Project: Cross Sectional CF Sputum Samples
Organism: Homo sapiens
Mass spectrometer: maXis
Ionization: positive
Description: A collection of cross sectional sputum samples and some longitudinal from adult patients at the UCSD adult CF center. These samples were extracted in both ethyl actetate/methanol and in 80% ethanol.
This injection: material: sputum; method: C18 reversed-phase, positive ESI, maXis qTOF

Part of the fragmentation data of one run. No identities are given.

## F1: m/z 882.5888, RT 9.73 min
155.1757 15%
184.0728 61%
194.9260 14%
207.1202 14%
283.0150 23%
305.9774 30%
496.3022 14%
605.5408 20%
731.7399 14%
756.5355 24%
757.5561 18%
878.7053 18%
879.7103 17%
882.5916 100%

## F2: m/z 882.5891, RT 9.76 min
120.0425 17%
184.0698 46%
269.2221 17%
283.0170 24%
303.9874 18%
305.9763 46%
329.0936 17%
602.6153 17%
603.5331 16%
605.5488 16%
756.5493 43%
808.5469 16%
879.4749 17%
882.5909 100%

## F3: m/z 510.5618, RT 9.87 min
144.1012 12%
155.0050 11%
241.2070 12%
254.2437 22%
254.2808 12%
277.1837 15%
282.3179 24%
285.3280 14%
294.8110 12%
385.1996 14%
455.2714 14%
492.5415 18%
508.5804 100%
510.5672 25%

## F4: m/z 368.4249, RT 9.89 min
80.9485 15%
162.9957 12%
165.0911 14%
169.9772 10%
171.0701 13%
171.1325 11%
176.0695 13%
184.8871 10%
209.1194 10%
213.1198 13%
229.1181 14%
310.3113 12%
324.3253 18%
368.4243 100%

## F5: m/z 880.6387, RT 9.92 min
175.1290 15%
184.0724 100%
185.0736 14%
284.0001 30%
300.2898 24%
305.9812 53%
538.5238 40%
556.5283 59%
556.6042 15%
557.5237 28%
603.5397 18%
756.5521 26%
757.5570 22%
808.5790 29%

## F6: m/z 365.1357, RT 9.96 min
80.0530 85%
80.9537 95%
124.9397 95%
165.0857 83%
184.8922 71%
231.0625 73%
241.1450 97%
253.1320 73%
275.1681 66%
279.1228 78%
295.2681 100%
345.1818 78%
350.1672 71%
363.3116 83%

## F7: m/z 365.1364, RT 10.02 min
149.0202 66%
162.0630 73%
168.1085 97%
183.0482 87%
196.1884 37%
223.1217 81%
240.8584 75%
243.1592 45%
252.8700 60%
253.0786 67%
300.1908 52%
308.2171 100%
313.8651 61%
323.1672 52%

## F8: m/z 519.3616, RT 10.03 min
116.0557 13%
119.9993 14%
120.0810 30%
206.0666 33%
207.1092 15%
233.1498 14%
268.2975 45%
269.3029 21%
292.3027 15%
293.3217 13%
326.2878 100%
327.2953 22%
370.3381 18%
416.3521 17%

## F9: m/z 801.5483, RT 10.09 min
60.9862 8%
69.9329 8%
106.9617 8%
121.1077 8%
146.9820 11%
184.0728 92%
185.0765 13%
219.1751 100%
220.1819 20%
459.2487 10%
541.5992 8%
744.5662 9%
783.5657 9%
799.5344 12%

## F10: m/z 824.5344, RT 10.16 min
146.9815 19%
175.1285 20%
184.0724 100%
232.9122 14%
299.2366 13%
343.3077 15%
573.4971 13%
697.4763 25%
698.4675 27%
723.4918 13%
756.5429 54%
757.5475 34%
763.5546 13%
821.5194 13%

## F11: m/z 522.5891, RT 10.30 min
113.0622 30%
184.0662 33%
216.1222 37%
258.1925 30%
294.7564 29%
306.1336 37%
361.1745 32%
367.1912 29%
397.1993 35%
461.3742 38%
463.2506 32%
485.1402 32%
506.5637 39%
520.5806 100%

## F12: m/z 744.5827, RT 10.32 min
113.1318 13%
166.9195 11%
177.1629 11%
178.9188 11%
184.0719 100%
185.0747 15%
186.0844 11%
211.0379 11%
332.8402 14%
352.1937 11%
384.3101 11%
603.5867 10%
605.5518 23%
703.4709 11%
